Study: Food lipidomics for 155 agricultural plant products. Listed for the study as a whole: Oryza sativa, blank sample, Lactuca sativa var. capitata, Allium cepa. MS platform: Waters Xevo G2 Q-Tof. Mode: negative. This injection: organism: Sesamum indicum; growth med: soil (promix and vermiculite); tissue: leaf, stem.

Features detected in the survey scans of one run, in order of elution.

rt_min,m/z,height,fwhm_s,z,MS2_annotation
2.06,337.108,2.3e3,5,1,
2.06,197.807,1.1e3,4,-,
2.07,197.810,8.5e2,5,-,
2.10,647.395,1.7e3,3,1,
2.11,676.125,1.1e3,2,-,
2.12,678.128,8.8e2,3,-,
2.12,768.447,1.1e3,4,-,
2.14,180.841,8.3e2,8,-,
2.15,493.298,1.7e3,5,-,
2.16,627.363,7.4e2,5,-,
2.17,493.294,1.8e3,5,1,
2.17,550.352,1.3e3,4,-,
2.18,610.374,9.4e3,5,1,
2.19,191.021,1.1e3,7,-,
2.23,769.361,7.8e2,4,-,
2.24,768.362,1.6e3,5,-,
2.24,158.974,8.8e2,2,-,
2.24,437.291,1.4e3,3,1,
2.27,628.173,8.5e2,3,-,
2.28,660.426,3.1e3,5,-,
2.29,195.811,1.2e3,6,-,
2.29,661.432,1.2e3,3,-,
2.29,197.809,1.2e3,7,-,
2.29,100.934,1.6e3,28,-,
2.30,628.180,8.5e2,4,-,
2.31,158.977,1.0e3,8,-,
2.31,666.150,7.8e2,1,-,
2.31,662.150,2.0e3,4,1,
2.32,626.175,1.2e3,5,1,
2.33,770.466,2.3e3,4,1,
2.33,397.297,1.3e3,7,-,
2.35,457.319,1.1e4,5,1,
2.35,564.305,3.1e3,8,1,
2.35,501.304,3.0e3,6,1,
2.36,455.354,2.9e4,5,1,C30H47O3-
2.36,501.309,3.9e3,6,1,
2.36,501.360,1.9e3,5,-,
2.36,180.840,9.3e2,21,-,
2.36,911.719,7.9e2,4,-,
2.37,1003.623,2.4e4,5,1,
2.37,601.236,4.3e3,7,1,
2.39,277.218,2.3e3,5,-,
2.39,176.843,1.2e3,14,-,
2.39,620.204,9.9e2,8,-,
2.40,658.412,1.7e3,5,-,
2.40,277.221,1.5e3,4,-,
2.42,765.450,9.9e2,4,1,
2.42,197.808,1.1e3,3,-,
2.42,782.462,2.5e3,2,1,
2.42,195.812,7.5e2,7,-,
2.44,646.423,1.9e3,2,-,
2.44,645.417,2.1e3,4,-,
2.47,606.316,2.4e3,10,1,
2.47,636.427,5.5e3,5,1,
2.47,704.163,2.0e3,11,1,
2.49,747.472,1.4e3,6,-,
2.49,1170.571,1.2e3,8,1,
2.49,708.160,1.1e3,10,-,
2.53,1087.646,2.0e5,9,1,
2.53,439.308,8.5e4,9,1,
2.53,499.330,5.9e4,9,1,
2.53,543.320,3.2e4,7,1,
2.53,323.260,1.9e4,7,1,
2.53,643.244,6.7e3,9,1,
2.53,305.249,2.8e3,8,-,
2.53,1109.632,1.8e3,9,1,
2.53,1059.645,1.3e3,9,-,
2.53,176.844,1.1e3,11,-,
2.56,191.020,1.3e3,10,-,
2.56,111.009,1.1e3,9,-,
2.56,180.841,9.5e2,18,-,
2.60,796.479,1.7e3,4,-,
2.62,299.260,4.9e3,7,1,
2.62,461.312,1.8e3,6,1,
2.63,784.480,4.8e3,4,1,
2.64,851.525,9.8e2,4,-,
2.68,197.809,7.5e2,6,-,
2.68,720.174,1.9e3,6,-,
2.68,279.234,1.6e3,3,-,
2.68,621.339,1.1e3,4,-,
2.69,513.344,3.0e3,3,1,
2.69,557.335,1.2e3,3,-,
2.69,337.276,9.2e2,3,-,
2.69,1115.676,4.7e3,2,1,
2.69,453.324,3.8e3,4,1,
2.69,657.259,2.0e3,4,1,
2.70,620.329,2.1e3,5,-,
2.70,197.807,9.2e2,2,-,
2.71,722.174,8.9e2,4,1,
2.71,718.176,2.0e3,7,-,
2.72,997.577,1.4e3,3,1,
2.72,1013.569,8.0e2,3,1,
2.73,158.976,1.2e3,10,-,
2.73,967.568,7.9e2,4,-,
2.73,195.810,1.1e3,3,-,
2.74,951.570,8.9e2,4,1,
2.74,178.842,2.0e3,24,-,
2.75,592.340,1.3e3,5,-,
2.75,1087.676,9.6e2,2,1,
2.76,485.352,1.4e3,4,-,
2.76,197.809,9.6e2,3,-,
2.76,629.263,8.2e2,5,-,
2.76,690.180,7.5e2,2,1,
2.77,620.334,2.0e3,4,-,
2.77,848.534,1.1e3,2,-,
2.77,629.274,8.5e2,5,1,
2.80,760.480,9.0e3,3,1,C39H71NO11P-
2.80,798.495,3.9e3,4,-,
2.80,831.501,1.5e3,4,-,
2.86,176.846,8.8e2,2,-,
2.87,786.486,7.4e2,1,-,
2.88,341.267,1.4e3,6,-,
2.88,341.273,1.4e3,6,-,
2.89,158.976,8.4e2,4,-,
2.89,634.347,3.5e3,7,1,
2.89,732.193,1.9e3,7,1,
2.90,1143.711,2.1e4,4,1,
2.90,467.339,1.1e4,5,1,
2.90,527.362,7.1e3,5,1,
2.90,571.353,3.7e3,5,-,
2.90,351.291,2.7e3,5,1,
2.90,856.539,1.7e3,4,1,
2.90,176.843,1.0e3,13,-,
2.90,669.317,8.9e2,3,-,
2.92,671.278,3.8e3,5,1,
2.95,774.496,5.3e3,3,1,
2.95,572.349,7.3e2,5,-,
2.97,805.512,1.1e3,4,1,
2.97,833.512,1.0e3,5,1,
2.97,841.530,8.3e2,5,-,
2.97,835.525,6.2e3,3,1,
2.97,852.513,2.4e3,3,1,
2.97,789.521,2.1e3,4,1,
2.97,1361.872,2.0e3,4,1,
2.97,851.521,1.8e3,3,-,
2.99,787.503,1.4e3,5,1,
2.99,513.306,7.7e2,2,-,
2.99,825.495,1.7e3,3,1,
2.99,840.545,8.2e2,7,-,
2.99,790.528,8.0e2,2,-,
2.99,158.975,1.1e3,8,-,
3.03,327.293,7.5e2,3,-,
3.06,840.541,9.7e2,2,-,
3.08,823.471,1.2e3,4,1,
3.08,197.809,1.1e3,4,-,
3.08,191.020,7.9e2,6,-,
3.08,858.553,4.2e3,3,1,
3.08,842.558,1.3e3,5,-,
3.08,843.550,1.2e3,3,-,
3.08,158.977,8.5e2,3,-,
3.12,811.477,7.6e2,4,-,
3.13,788.511,7.9e2,3,1,
3.13,835.533,1.4e3,2,1,
3.13,812.469,8.1e2,1,-,
3.14,100.934,1.3e3,8,-,
3.15,734.479,2.3e3,3,1,
3.15,816.538,1.1e3,5,-,
3.16,619.423,7.0e3,3,1,
3.16,191.024,7.3e2,3,-,
3.17,609.399,1.2e3,3,-,
3.17,823.518,7.8e2,4,-,
3.18,822.529,1.3e3,2,-,
3.20,837.485,1.0e5,4,1,
3.20,937.421,1.0e3,5,1,
3.23,853.489,1.8e3,3,-,
3.23,818.557,9.5e2,8,1,
3.24,834.554,2.4e3,5,1,
3.26,607.423,9.6e3,5,1,
3.26,953.552,4.0e3,4,1,
3.26,597.395,1.6e3,4,-,
3.26,825.484,1.1e3,5,-,
3.26,763.458,1.0e3,3,-,
3.28,907.561,9.2e2,4,1,
3.28,787.469,7.9e2,7,-,
3.28,970.535,7.8e2,3,-,
3.29,813.485,7.4e3,4,1,
3.29,619.424,6.7e3,4,1,
3.31,158.976,1.2e3,7,-,
3.33,736.497,6.6e3,4,1,C41H72NO8P [M-H]-
3.33,766.481,9.1e2,3,-,
3.34,283.266,1.7e3,3,-,
3.35,824.547,2.1e3,3,1,
3.39,839.499,3.9e4,4,1,
3.39,967.564,4.1e3,5,1,
3.39,611.407,2.8e3,6,1,
3.39,801.484,1.5e3,4,1,
3.39,921.559,7.9e2,5,1,
3.40,621.439,2.4e4,5,1,
3.40,855.505,3.6e3,4,-,
3.42,158.978,8.1e2,6,-,
3.42,957.548,7.6e2,7,-,
3.43,813.483,2.7e3,4,1,
3.45,955.564,3.3e3,4,1,
3.45,789.490,1.5e3,4,1,
3.45,827.497,9.3e2,4,1,
3.45,997.554,9.5e2,4,-,
3.46,865.514,1.1e4,3,1,
3.48,738.508,5.9e3,4,1,
3.48,800.543,1.6e3,4,-,
3.49,705.451,3.2e3,4,1,
